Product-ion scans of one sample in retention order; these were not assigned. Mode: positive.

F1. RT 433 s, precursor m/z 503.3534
467.2959 (182), 501.3170 (56), 501.3474 (50), 503.3535 (999)

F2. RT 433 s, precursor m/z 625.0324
393.9709 (25), 475.9940 (22), 477.9894 (36), 540.0063 (110), 558.0162 (32), 622.0286 (999), 623.0319 (182)

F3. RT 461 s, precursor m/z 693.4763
80.9470 (28), 461.1182 (23), 693.4742 (999)

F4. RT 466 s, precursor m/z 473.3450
140.0363 (175), 147.1174 (29), 473.3443 (999)

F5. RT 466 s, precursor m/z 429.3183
261.1301 (35), 311.2931 (124), 429.3184 (999)

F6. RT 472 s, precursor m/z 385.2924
181.0511 (28), 297.2794 (224), 298.2968 (25), 324.3270 (42), 355.2168 (21), 385.2921 (999)

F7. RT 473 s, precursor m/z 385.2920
129.0508 (42), 153.0516 (54), 181.0484 (57), 297.2754 (159), 298.2775 (39), 324.3257 (61), 385.2917 (999)

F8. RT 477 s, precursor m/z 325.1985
95.0861 (134), 186.2221 (606), 325.2000 (999)

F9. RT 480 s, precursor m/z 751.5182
343.2189 (30), 751.5173 (999)

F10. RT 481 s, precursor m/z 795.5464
794.4952 (45), 795.5433 (999)

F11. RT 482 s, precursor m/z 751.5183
140.0709 (47), 206.8919 (41), 345.2433 (62), 751.5187 (999)

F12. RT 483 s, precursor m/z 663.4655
343.2246 (25), 345.2393 (10), 455.1233 (10), 663.4647 (999)

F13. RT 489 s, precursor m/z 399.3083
283.2627 (30), 311.2931 (184), 312.3031 (22), 343.2221 (20), 397.1947 (21), 399.3090 (999)

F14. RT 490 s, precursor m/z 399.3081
287.1307 (17), 311.2966 (295), 312.2983 (70), 339.1522 (20), 343.2200 (61), 344.2233 (20), 399.3083 (999)

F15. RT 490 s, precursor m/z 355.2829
117.0750 (61), 230.1364 (54), 285.1714 (104), 303.1782 (88), 355.2824 (999)

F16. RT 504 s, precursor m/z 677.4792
677.3942 (29), 677.4807 (999)

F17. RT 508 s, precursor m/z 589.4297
309.1751 (30), 587.5459 (91), 589.4292 (999)

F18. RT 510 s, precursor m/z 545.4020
485.2533 (32), 545.4012 (999)

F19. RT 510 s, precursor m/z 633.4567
343.2233 (111), 345.2366 (53), 519.2540 (70), 631.4563 (57), 633.4568 (999)

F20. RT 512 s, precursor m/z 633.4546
82.9449 (55), 197.0753 (50), 343.2243 (100), 345.2372 (81), 519.2579 (107), 579.3619 (67), 633.4590 (999)

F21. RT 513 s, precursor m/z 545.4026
209.0772 (19), 345.2475 (21), 511.3438 (21), 545.4018 (999)

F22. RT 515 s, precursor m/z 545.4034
80.9469 (51), 511.3351 (34), 545.4028 (999)

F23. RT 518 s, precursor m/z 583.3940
581.3734 (55), 583.3915 (999)

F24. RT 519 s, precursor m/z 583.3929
123.0809 (21), 565.3796 (23), 583.3926 (999)

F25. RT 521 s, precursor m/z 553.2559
198.8647 (21), 199.1336 (40), 361.2253 (19), 419.1813 (61), 471.3649 (46), 472.3672 (22), 550.6306 (843), 551.6314 (402), 553.2561 (999)

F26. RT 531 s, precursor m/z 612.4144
123.0431 (84), 193.0858 (55), 197.0785 (89), 209.0758 (60), 211.0971 (95), 237.1108 (58), 239.0881 (56), 251.0910 (76), 283.2625 (144), 609.3388 (237), 609.4018 (58), 610.3517 (98), 610.5797 (78), 612.4151 (999)

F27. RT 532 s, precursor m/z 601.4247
123.0408 (318), 140.0700 (361), 181.0852 (329), 197.0760 (270), 209.0782 (999), 237.1109 (686), 301.2103 (366), 309.1305 (278), 371.2385 (363), 389.2583 (318), 447.2988 (307), 505.3354 (291), 563.3730 (395), 599.3595 (398)

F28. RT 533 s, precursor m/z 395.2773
145.0158 (121), 158.9953 (120), 170.9951 (97), 173.0096 (104), 174.9902 (209), 184.9839 (96), 185.0087 (120), 199.0017 (95), 201.1471 (127), 209.0797 (133), 229.1796 (104), 331.1811 (114), 349.1883 (89), 395.2770 (999)

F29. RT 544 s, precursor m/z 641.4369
246.1574 (41), 283.2647 (186), 284.2674 (52), 311.2948 (162), 314.7825 (46), 391.3054 (42), 607.3879 (47), 638.6061 (109), 639.6034 (73), 641.4321 (999)

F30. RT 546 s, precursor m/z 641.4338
80.9475 (37), 184.8859 (25), 209.0768 (22), 283.2643 (188), 284.2698 (35), 311.2976 (68), 312.3013 (39), 607.3079 (25), 638.6057 (69), 639.4061 (44), 639.6090 (40), 641.4346 (999)

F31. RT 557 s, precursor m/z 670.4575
123.0432 (36), 196.8645 (44), 198.8608 (39), 283.2595 (41), 311.2949 (129), 312.3031 (37), 667.4055 (44), 668.6174 (39), 670.4555 (999)

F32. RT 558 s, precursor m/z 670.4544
123.0828 (51), 196.8622 (32), 221.1109 (37), 255.1146 (37), 283.2628 (58), 311.2971 (98), 312.3052 (42), 670.4561 (999)

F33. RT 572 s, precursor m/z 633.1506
223.0614 (54), 224.0629 (27), 225.0573 (24), 285.0113 (37), 287.0050 (24), 299.0621 (32), 301.0620 (23), 343.0193 (19), 355.0712 (58), 356.0685 (61), 357.0683 (118), 358.0704 (33), 373.0993 (24), 633.1507 (999)

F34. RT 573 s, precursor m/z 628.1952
73.0473 (114), 223.0648 (374), 224.0643 (108), 225.0435 (110), 266.9991 (174), 281.0500 (148), 285.0088 (330), 299.0613 (301), 300.0622 (101), 355.0707 (999), 356.0702 (280), 357.0694 (130), 359.0285 (146), 371.1013 (182)

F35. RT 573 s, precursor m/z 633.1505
223.0622 (57), 224.0618 (28), 225.0601 (33), 286.0120 (31), 287.0093 (41), 299.0636 (24), 300.0667 (26), 301.0615 (28), 355.0696 (68), 356.0700 (46), 357.0681 (146), 358.0727 (24), 373.0976 (37), 633.1504 (999)

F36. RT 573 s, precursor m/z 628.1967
73.0478 (110), 223.0634 (489), 225.0441 (192), 266.9992 (133), 281.0510 (232), 285.0101 (349), 299.0627 (419), 300.0649 (105), 341.0157 (113), 355.0699 (999), 356.0712 (371), 357.0691 (196), 359.0282 (221), 371.1001 (189)

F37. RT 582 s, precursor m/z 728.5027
123.0398 (90), 334.2878 (46), 685.4448 (60), 728.4983 (999)

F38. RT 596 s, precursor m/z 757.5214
123.0417 (51), 181.0854 (49), 184.8879 (65), 198.8644 (47), 757.5202 (999)

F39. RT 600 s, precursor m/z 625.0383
393.9719 (24), 455.9881 (24), 475.9950 (26), 477.9900 (40), 540.0065 (116), 558.0164 (39), 622.0298 (999), 623.0330 (177)

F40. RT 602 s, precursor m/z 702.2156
223.0644 (328), 225.0478 (101), 267.0001 (120), 281.0512 (175), 285.0087 (192), 299.0623 (307), 341.0189 (150), 355.0701 (999), 356.0743 (236), 357.0703 (189), 359.0305 (257), 360.0300 (124), 371.1006 (255), 429.0899 (218)

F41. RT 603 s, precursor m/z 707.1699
223.0633 (36), 283.0501 (24), 285.0091 (26), 299.0619 (43), 301.0582 (39), 355.0695 (71), 356.0710 (44), 357.0684 (106), 359.0308 (24), 360.0277 (24), 361.0296 (33), 372.1008 (26), 373.1005 (34), 707.1694 (999)

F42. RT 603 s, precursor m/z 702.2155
223.0641 (453), 225.0436 (213), 267.0000 (140), 281.0505 (192), 285.0085 (236), 299.0622 (416), 300.0610 (133), 341.0189 (179), 355.0705 (999), 356.0709 (297), 357.0668 (226), 359.0298 (333), 371.1016 (237), 429.0877 (223)

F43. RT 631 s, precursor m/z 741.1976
147.0652 (235), 149.0448 (286), 167.0561 (188), 221.0844 (179), 225.0437 (160), 239.0957 (229), 281.0514 (502), 299.0620 (999), 300.0625 (178), 341.0182 (196), 344.9766 (206), 355.0711 (200), 359.0287 (436), 415.0388 (257)

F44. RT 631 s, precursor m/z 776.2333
223.0635 (371), 225.0445 (182), 266.9988 (179), 281.0508 (200), 285.0114 (219), 299.0620 (395), 341.0200 (142), 355.0711 (999), 356.0703 (327), 357.0682 (188), 359.0285 (287), 371.1008 (419), 372.1019 (140), 429.0891 (260)

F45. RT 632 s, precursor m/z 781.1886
223.0627 (38), 281.0504 (38), 299.0612 (31), 300.0627 (28), 341.0206 (29), 355.0695 (77), 356.0702 (70), 357.0687 (83), 359.0289 (36), 360.0308 (33), 373.0992 (27), 429.0920 (26), 431.0901 (31), 781.1878 (999)

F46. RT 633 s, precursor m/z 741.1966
147.0657 (229), 149.0446 (385), 221.0853 (233), 225.0432 (208), 239.0971 (423), 281.0521 (552), 282.0526 (235), 299.0618 (999), 300.0621 (328), 341.0182 (335), 355.0704 (183), 359.0282 (547), 360.0321 (187), 415.0363 (392)

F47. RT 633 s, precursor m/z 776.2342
223.0630 (423), 281.0510 (195), 285.0097 (281), 299.0626 (414), 341.0182 (192), 355.0707 (999), 356.0731 (436), 357.0692 (252), 359.0288 (513), 360.0305 (172), 371.1019 (365), 372.1028 (149), 429.0880 (300), 430.0906 (137)

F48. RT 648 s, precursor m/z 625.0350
393.9717 (25), 475.9940 (21), 477.9896 (39), 540.0065 (111), 558.0181 (36), 622.0294 (999), 623.0319 (168)

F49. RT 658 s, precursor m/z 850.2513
223.0638 (159), 281.0516 (154), 285.0102 (146), 299.0625 (266), 341.0201 (127), 355.0705 (999), 356.0709 (270), 357.0673 (245), 359.0291 (238), 371.1016 (392), 372.1024 (141), 373.1012 (115), 429.0893 (302), 445.1182 (131)

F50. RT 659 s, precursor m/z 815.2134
147.0663 (181), 149.0434 (249), 221.0846 (282), 225.0429 (198), 239.0936 (560), 266.9983 (166), 281.0523 (353), 285.0094 (286), 299.0612 (506), 355.0696 (999), 356.0704 (372), 357.0692 (294), 359.0295 (333), 415.0358 (178)

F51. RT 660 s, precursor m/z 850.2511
223.0639 (232), 281.0501 (181), 285.0117 (118), 297.0824 (100), 299.0624 (250), 341.0169 (122), 355.0706 (999), 356.0721 (332), 357.0677 (143), 359.0283 (276), 371.1010 (321), 372.1059 (122), 429.0888 (221), 430.0916 (112)

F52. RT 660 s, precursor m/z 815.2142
149.0447 (256), 221.0849 (303), 225.0430 (103), 239.0928 (235), 281.0530 (322), 285.0108 (209), 299.0617 (722), 300.0606 (92), 344.9763 (136), 355.0697 (999), 356.0714 (364), 357.0667 (204), 359.0271 (143), 415.0334 (117)

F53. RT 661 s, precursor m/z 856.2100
299.0638 (105), 300.0631 (78), 301.0619 (95), 355.0710 (332), 356.0680 (207), 357.0717 (294), 358.0706 (90), 359.0292 (125), 361.0260 (96), 371.0976 (107), 372.1048 (90), 373.0925 (94), 431.0883 (77), 856.2053 (999)

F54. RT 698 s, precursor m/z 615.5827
123.0406 (57), 165.0522 (37), 197.0765 (38), 209.0768 (40), 211.0934 (47), 237.1096 (66), 251.1275 (39), 253.1067 (39), 255.1251 (40), 309.1683 (38), 329.1557 (39), 613.3023 (38), 613.4948 (39), 615.5795 (999)

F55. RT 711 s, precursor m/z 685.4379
685.4374 (999)

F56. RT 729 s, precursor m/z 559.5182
80.9486 (27), 107.9686 (29), 123.0404 (70), 179.0674 (43), 181.0839 (34), 183.0616 (40), 197.0799 (41), 219.1008 (40), 255.1232 (47), 267.1192 (62), 557.3785 (45), 557.4186 (56), 557.4998 (28), 559.5186 (999)

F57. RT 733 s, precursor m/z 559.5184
80.9481 (39), 123.0420 (86), 193.0826 (40), 195.0990 (40), 197.0778 (81), 209.0767 (77), 223.0966 (35), 253.1449 (33), 255.1216 (51), 311.1506 (33), 557.3088 (33), 557.4184 (42), 557.5111 (38), 559.5182 (999)

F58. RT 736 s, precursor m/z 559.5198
123.0413 (92), 137.0574 (41), 179.0658 (42), 181.0838 (39), 183.0587 (41), 197.0782 (83), 209.0771 (36), 235.1305 (41), 237.1074 (49), 239.1208 (36), 255.1208 (36), 323.1464 (38), 557.2933 (36), 559.5175 (999)

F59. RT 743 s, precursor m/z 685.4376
123.0413 (64), 165.0466 (37), 179.0706 (35), 181.0845 (93), 209.0811 (88), 237.1086 (41), 253.1033 (37), 271.1139 (37), 295.1181 (53), 341.1534 (44), 385.1787 (44), 683.4318 (63), 683.6294 (55), 685.4351 (999)

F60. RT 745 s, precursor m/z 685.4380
137.0575 (80), 181.0845 (60), 193.0860 (64), 195.0996 (59), 197.0794 (64), 251.1255 (80), 253.1036 (73), 283.1076 (58), 295.1238 (81), 329.1570 (147), 341.1543 (65), 381.1847 (70), 683.4434 (68), 685.4389 (999)

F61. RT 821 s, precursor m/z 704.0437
602.0265 (147), 622.0237 (44), 644.0123 (999), 645.0093 (187)

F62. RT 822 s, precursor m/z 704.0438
602.0227 (53), 622.0360 (56), 644.0105 (999), 645.0175 (178)

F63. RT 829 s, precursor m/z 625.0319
393.9714 (24), 455.9882 (20), 475.9934 (25), 477.9899 (39), 540.0056 (115), 558.0175 (35), 622.0289 (999), 623.0317 (175)

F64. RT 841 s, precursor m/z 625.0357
393.9704 (23), 455.9872 (23), 475.9929 (24), 477.9905 (41), 540.0063 (112), 558.0164 (35), 622.0284 (999), 623.0321 (173)

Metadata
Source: Homo sapiens
Instrument: maXis
Preparation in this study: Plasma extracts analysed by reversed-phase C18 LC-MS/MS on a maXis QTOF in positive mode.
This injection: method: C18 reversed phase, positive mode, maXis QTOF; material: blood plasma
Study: ONR - Human-Plasma - QTOF
Keywords: human, plasma
